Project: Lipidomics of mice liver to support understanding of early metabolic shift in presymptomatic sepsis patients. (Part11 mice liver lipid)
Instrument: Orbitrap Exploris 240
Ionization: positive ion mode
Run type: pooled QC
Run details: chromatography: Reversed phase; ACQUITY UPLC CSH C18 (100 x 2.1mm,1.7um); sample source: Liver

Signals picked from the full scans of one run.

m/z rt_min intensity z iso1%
543.100 3.56 1.1e6 1 51
539.091 3.56 1.0e6 - -
225.061 3.56 6.9e5 - -
224.063 3.56 6.0e5 - -
505.086 3.56 5.1e5 - -
227.022 3.56 4.5e5 - -
282.905 3.56 3.9e5 - -
350.892 3.56 3.8e5 - -
214.918 3.56 3.7e5 - -
202.078 3.57 4.4e6 1 12
223.064 3.57 3.9e6 - -
503.107 3.57 3.6e6 1 35
297.082 3.57 3.4e6 1 21
559.074 3.57 3.3e6 1 37
281.052 3.57 2.2e6 1 16
300.061 3.57 1.7e6 - -
248.059 3.57 5.7e5 - -
632.193 3.57 5.5e5 - -
640.231 3.57 5.2e5 - -
563.071 3.57 4.4e5 - -
227.450 3.57 4.3e5 - -
288.922 3.57 4.2e5 - -
489.055 3.57 3.8e5 - -
552.160 3.58 1.1e6 1 58
203.086 3.58 9.5e5 - -
854.230 3.58 7.8e5 1 39
803.140 3.58 5.1e5 - -
389.397 3.58 3.9e5 - -
866.209 3.58 3.5e5 - -
838.178 3.59 8.1e5 1 79
852.230 3.59 7.8e5 - -
688.198 3.59 5.2e5 - -
499.107 3.60 1.9e6 1 47
483.133 3.60 1.4e6 1 37
506.209 3.60 4.7e5 1 45
723.588 3.63 2.1e6 1 45
362.298 3.63 1.2e6 2 42
598.111 3.63 3.7e5 1 57
688.161 3.64 2.2e6 1 67
312.326 3.64 3.8e5 - -
716.193 3.65 5.5e5 1 54
504.360 3.67 1.3e6 - -
476.329 3.68 1.8e6 - -
459.303 3.68 1.8e6 - -
764.180 3.68 1.1e6 - -
745.153 3.68 7.1e5 - -
716.228 3.71 4.3e6 - -
224.063 3.73 4.0e6 - -
281.051 3.73 3.7e6 - -
652.146 3.74 4.5e6 - -
248.059 3.74 3.7e6 - -
227.022 3.74 3.5e6 - -
651.146 3.75 5.2e6 - -
729.225 3.75 5.2e6 - -
268.978 3.75 5.0e6 - -
631.193 3.75 5.0e6 - -
717.228 3.75 4.2e6 - -
227.450 3.75 4.1e6 - -
743.239 3.75 3.4e6 - -
727.141 3.75 3.1e6 - -
748.259 3.76 2.2e6 - -
597.156 3.77 3.0e6 - -
577.126 3.77 2.6e6 - -
632.191 3.79 1.4e6 - -
658.225 3.81 2.5e6 - -
670.241 3.81 2.1e6 1 65
554.176 3.81 1.1e6 - -
852.230 3.82 9.7e5 1 70
718.228 3.83 1.5e6 - -
612.164 3.84 2.1e6 1 62
288.922 3.84 5.3e5 - -
814.559 3.85 4.5e5 - -
670.155 3.87 8.5e5 - -
671.153 3.87 6.8e5 - -
748.237 3.87 6.0e5 - -
778.212 3.87 3.7e5 - -
709.146 3.88 1.4e6 1 64
669.154 3.88 1.0e6 - -
492.193 3.88 5.4e5 - -
762.257 3.88 3.8e5 - -
653.124 3.90 4.4e5 - -
340.394 3.91 1.1e6 - -
860.543 3.91 3.6e5 - -
338.342 3.92 1.6e6 1 24
670.176 3.92 4.0e5 - -
709.166 3.93 4.3e5 - -
744.224 3.94 2.1e6 - -
716.193 3.94 2.1e6 1 71
745.225 3.94 1.7e6 1 66
709.091 3.94 4.1e5 1 46
654.124 3.94 3.6e5 - -
613.165 3.99 7.4e5 - -
614.163 4.00 5.2e5 - -
595.135 4.00 4.7e5 - -
838.556 4.01 3.7e5 - -
669.154 4.02 4.5e6 1 63
864.194 4.02 7.0e5 1 67
611.167 4.02 5.1e5 - -
709.147 4.03 3.6e6 1 62
760.254 4.03 3.5e6 1 64
746.238 4.03 3.0e6 1 61
850.178 4.03 1.9e6 1 72
725.120 4.03 1.6e6 1 72
805.120 4.03 8.3e5 1 64
878.210 4.03 7.5e5 1 72
586.438 4.03 4.2e5 - -
836.543 4.05 1.6e6 1 50
538.181 4.06 4.5e6 1 50
447.099 4.06 4.2e5 - -
598.149 4.07 1.7e6 - -
429.089 4.07 9.2e5 - -
852.230 4.08 4.8e6 1 83
664.286 4.08 2.1e6 1 50
657.227 4.08 1.4e6 - -
880.261 4.08 9.7e5 1 60
419.316 4.08 6.9e5 - -
464.374 4.08 4.5e5 - -
693.317 4.08 4.0e5 - -
692.316 4.08 3.6e5 - -
606.476 4.09 4.6e5 - -
431.068 4.09 4.3e5 - -
505.087 4.11 5.2e6 1 43
707.169 4.11 4.3e6 1 55
723.143 4.11 3.6e6 1 70
685.186 4.11 3.5e6 1 66
744.261 4.11 3.3e6 - -
577.127 4.11 3.0e6 1 58
489.055 4.11 2.0e6 1 48
758.275 4.11 2.0e6 - -
746.260 4.11 1.5e6 1 44
612.164 4.11 1.3e6 - -
637.185 4.11 9.9e5 1 63
760.277 4.11 9.5e5 - -
684.202 4.11 8.3e5 - -
445.120 4.12 2.9e6 1 40
716.228 4.12 1.1e6 1 61
735.240 4.12 4.5e5 - -
610.239 4.13 7.7e5 - -
579.197 4.13 7.6e5 1 46
601.148 4.13 5.6e5 - -
638.270 4.14 3.7e6 1 55
203.086 4.14 1.9e6 - -
209.102 4.14 1.1e6 - -
623.236 4.14 9.6e5 - -
600.146 4.14 8.7e5 - -
536.165 4.14 8.6e5 - -
652.285 4.14 8.5e5 - -
223.067 4.14 8.5e5 - -
622.238 4.14 8.0e5 - -
227.451 4.14 4.8e5 - -
371.101 4.15 5.8e6 1 29
503.107 4.15 4.6e6 1 40
299.062 4.15 4.1e6 1 23
597.173 4.15 2.0e6 - -
617.153 4.15 1.7e6 1 53
223.060 4.15 8.1e5 - -
281.053 4.15 7.6e5 - -
360.362 4.15 6.4e5 - -
653.287 4.15 6.2e5 - -
415.037 4.15 6.0e5 - -
611.240 4.15 5.6e5 - -
359.028 4.15 4.6e5 - -
602.179 4.15 4.4e5 - -
356.070 4.15 3.9e5 - -
649.124 4.16 1.1e6 1 66
601.180 4.16 6.6e5 - -
503.887 4.17 1.5e6 2 95
850.178 4.17 1.1e6 1 80
633.150 4.17 1.1e6 - -
634.150 4.17 8.1e5 - -
879.209 4.17 6.0e5 1 80
492.405 4.17 4.3e5 - -
827.144 4.17 3.7e5 - -
878.209 4.18 6.3e5 - -
635.148 4.19 6.1e5 - -
852.230 4.24 2.6e6 1 78
685.187 4.25 4.8e6 1 69
758.276 4.25 3.0e6 1 62
707.169 4.25 2.7e6 1 67
723.143 4.25 2.7e6 1 62
744.261 4.25 2.0e6 1 70
505.087 4.25 2.0e6 1 52
595.136 4.25 1.1e6 - -
521.118 4.25 8.4e5 1 49
671.174 4.25 5.0e5 1 25
672.131 4.25 4.3e5 1 65
708.210 4.25 3.8e5 1 32
538.181 4.28 3.6e6 1 50
566.212 4.28 5.0e5 1 55
431.104 4.29 5.7e5 1 46
598.149 4.31 1.6e6 1 47
926.249 4.32 6.5e5 - -
726.531 4.33 9.2e5 1 50
670.467 4.33 8.7e5 1 45
927.249 4.33 6.5e5 1 80
820.242 4.34 1.9e6 - -
843.076 4.34 6.3e5 1 50
731.140 4.34 5.5e5 - -
764.270 4.34 5.4e5 - -
777.196 4.34 4.9e5 - -
